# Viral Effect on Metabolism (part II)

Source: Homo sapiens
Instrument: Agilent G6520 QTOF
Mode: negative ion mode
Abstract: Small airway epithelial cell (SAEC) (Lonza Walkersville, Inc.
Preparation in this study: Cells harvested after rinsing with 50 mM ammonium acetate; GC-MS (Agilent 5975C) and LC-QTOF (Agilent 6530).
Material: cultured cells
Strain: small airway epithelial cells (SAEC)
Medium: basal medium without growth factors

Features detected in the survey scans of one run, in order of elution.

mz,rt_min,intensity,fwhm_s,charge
545.293,10.19,1.2e3,37,-
511.308,10.20,1.7e3,30,-
514.291,10.20,1.4e3,17,-
275.054,10.20,1.4e3,8,-
145.035,10.20,1.3e3,16,-
408.280,10.20,1.3e3,7,-
289.074,10.22,2.3e3,94,-
334.145,10.22,2.2e3,194,-
531.285,10.22,1.2e3,14,-
254.958,10.24,1.2e3,12,-
474.270,10.25,1.8e3,26,-
94.982,10.25,1.6e3,102,-
502.251,10.27,2.3e3,60,-
276.049,10.27,1.6e3,33,-
289.117,10.27,1.4e3,12,-
476.306,10.27,1.4e3,18,-
250.039,10.27,1.3e3,20,-
430.247,10.29,1.5e3,28,-
116.999,10.29,1.5e3,35,-
377.191,10.29,1.5e3,37,-
501.269,10.29,1.4e3,38,-
531.292,10.29,1.3e3,6,-
517.281,10.30,1.7e3,6,-
446.260,10.30,1.5e3,9,-
156.986,10.30,1.3e3,8,-
488.272,10.32,1.7e3,11,-
471.260,10.32,1.3e3,6,-
530.290,10.32,1.2e3,15,-
391.234,10.34,1.7e3,4,-
637.357,10.34,1.3e3,67,-
269.044,10.35,2.4e3,141,-
497.281,10.35,1.8e3,12,-
495.281,10.35,1.4e3,43,-
265.029,10.35,1.4e3,41,-
457.288,10.35,1.2e3,9,-
565.324,10.35,1.2e3,10,-
196.996,10.37,2.4e3,43,-
269.246,10.37,2.1e3,31,-
156.955,10.37,1.7e3,12,-
347.214,10.37,1.4e3,28,-
344.991,10.37,1.2e3,7,-
248.050,10.39,2.3e3,15,-
221.030,10.39,1.6e3,6,-
369.103,10.39,1.4e3,23,-
539.309,10.39,1.2e3,59,-
446.269,10.40,2.0e3,42,-
663.359,10.40,1.8e3,57,-
565.327,10.40,1.4e3,41,-
647.366,10.40,1.2e3,30,-
165.024,10.42,1.4e3,9,-
490.289,10.42,1.2e3,19,-
317.095,10.44,1.6e3,23,-
516.276,10.44,1.3e3,30,-
347.087,10.44,1.3e3,27,-
544.297,10.44,1.3e3,38,-
504.269,10.44,1.2e3,8,-
392.238,10.44,1.2e3,32,-
590.357,10.44,1.2e3,21,-
325.185,10.45,1.5e3,22,-
408.280,10.45,1.4e3,15,-
583.352,10.45,1.3e3,9,-
285.263,10.45,1.2e3,14,-
289.116,10.47,1.4e3,9,-
515.293,10.49,2.0e3,7,-
221.034,10.49,1.8e3,7,-
98.953,10.50,2.0e3,125,-
538.316,10.50,1.2e3,8,-
494.296,10.52,2.0e3,45,-
263.047,10.52,1.9e3,9,-
217.005,10.52,1.7e3,79,-
460.297,10.52,1.5e3,7,-
537.331,10.52,1.3e3,18,-
540.308,10.52,1.2e3,36,-
344.991,10.52,1.2e3,11,-
234.050,10.55,1.8e3,27,-
194.985,10.55,1.7e3,44,-
277.052,10.55,1.6e3,40,-
156.987,10.55,1.2e3,27,-
165.025,10.59,1.5e3,7,-
624.389,10.59,1.2e3,60,-
321.209,10.60,2.1e3,37,-
609.362,10.60,2.0e3,28,-
337.232,10.60,1.8e3,67,-
171.103,10.60,1.3e3,44,-
178.985,10.60,1.3e3,48,-
388.134,10.62,2.3e3,16,-
361.190,10.62,1.7e3,117,-
408.276,10.62,1.6e3,12,-
538.326,10.62,1.4e3,35,-
323.200,10.62,1.3e3,6,-
530.284,10.62,1.3e3,23,-
502.257,10.64,2.2e3,8,-
287.223,10.64,1.8e3,9,-
176.930,10.64,1.5e3,50,-
307.017,10.64,1.4e3,17,-
235.111,10.65,1.4e3,41,-
287.228,10.65,1.3e3,12,-
688.386,10.65,1.2e3,31,-
441.108,10.65,1.2e3,29,-
263.044,10.67,2.4e3,32,-
514.287,10.69,1.7e3,35,-
531.283,10.69,1.5e3,32,-
248.054,10.70,2.1e3,13,-
460.289,10.70,1.4e3,10,-
275.053,10.70,1.3e3,26,-
287.098,10.70,1.2e3,10,-
417.266,10.72,2.1e3,24,-
420.255,10.72,1.4e3,8,-
325.189,10.74,1.6e3,30,-
518.291,10.74,1.4e3,7,-
289.115,10.74,1.3e3,9,-
619.337,10.74,1.3e3,13,-
406.245,10.74,1.2e3,53,-
457.286,10.74,1.2e3,9,-
419.239,10.75,1.4e3,22,-
557.309,10.75,1.2e3,10,-
423.095,10.75,1.2e3,22,-
529.284,10.77,2.3e3,84,-
235.042,10.77,1.7e3,5,-
530.293,10.79,1.4e3,24,-
250.037,10.79,1.3e3,24,-
491.281,10.79,1.2e3,14,-
365.237,10.80,2.0e3,7,-
420.245,10.80,1.3e3,10,-
537.325,10.80,1.2e3,18,-
460.280,10.82,1.4e3,10,-
431.177,10.82,1.4e3,23,-
391.241,10.84,2.1e3,21,-
477.308,10.84,1.3e3,24,-
233.002,10.85,2.2e3,19,-
287.223,10.85,1.5e3,13,-
538.318,10.85,1.3e3,5,-
221.029,10.87,2.1e3,30,-
476.310,10.87,1.9e3,30,-
287.102,10.87,1.4e3,70,-
186.975,10.87,1.3e3,68,-
372.122,10.87,1.3e3,27,-
664.352,10.87,1.3e3,42,-
488.276,10.89,1.8e3,12,-
490.294,10.89,1.4e3,12,-
347.209,10.90,1.6e3,8,-
557.313,10.90,1.3e3,21,-
235.045,10.94,1.8e3,39,-
474.264,10.94,1.8e3,26,-
254.025,10.94,1.5e3,84,-
315.250,10.94,1.5e3,62,-
499.279,10.94,1.4e3,18,-
415.263,10.94,1.4e3,14,-
420.252,10.94,1.3e3,11,-
321.210,10.95,2.0e3,26,-
486.254,10.95,1.6e3,109,-
323.201,10.95,1.3e3,18,-
234.051,10.97,1.4e3,20,-
316.063,10.97,1.4e3,6,-
624.393,10.97,1.3e3,15,-
590.358,10.97,1.2e3,15,-
474.259,10.99,2.0e3,7,-
195.042,10.99,1.6e3,59,-
537.331,11.00,1.4e3,13,-
311.173,11.00,1.2e3,8,-
276.051,11.02,1.5e3,14,-
406.248,11.02,1.4e3,14,-
664.348,11.02,1.4e3,43,-
115.077,11.02,1.3e3,202,-
624.401,11.04,1.3e3,12,-
325.188,11.05,1.6e3,41,-
446.265,11.07,2.0e3,46,-
501.274,11.07,1.6e3,40,-
307.017,11.07,1.5e3,38,-
269.247,11.07,1.4e3,15,-
498.270,11.07,1.2e3,113,-
287.225,11.09,1.8e3,15,-
444.249,11.09,1.7e3,31,-
565.331,11.09,1.7e3,15,-
377.191,11.09,1.6e3,36,-
500.262,11.09,1.5e3,62,-
530.296,11.09,1.4e3,17,-
499.278,11.09,1.4e3,12,-
491.283,11.09,1.4e3,30,-
636.358,11.10,1.4e3,75,-
505.270,11.10,1.3e3,11,-
306.151,11.10,1.2e3,48,-
156.952,11.12,2.1e3,159,-
665.339,11.12,1.5e3,30,-
235.111,11.12,1.2e3,16,-
541.294,11.12,1.2e3,14,-
490.284,11.14,1.3e3,5,-
156.987,11.14,1.3e3,7,-
468.259,11.14,1.3e3,28,-
232.923,11.15,2.0e3,21,-
647.363,11.15,1.3e3,73,-
623.366,11.15,1.2e3,38,-
430.248,11.17,1.5e3,76,-
545.294,11.17,1.4e3,65,-
600.368,11.17,1.2e3,14,-
503.274,11.19,2.1e3,17,-
248.051,11.19,2.1e3,67,-
254.961,11.19,1.6e3,144,-
563.344,11.19,1.4e3,8,-
369.098,11.19,1.3e3,32,-
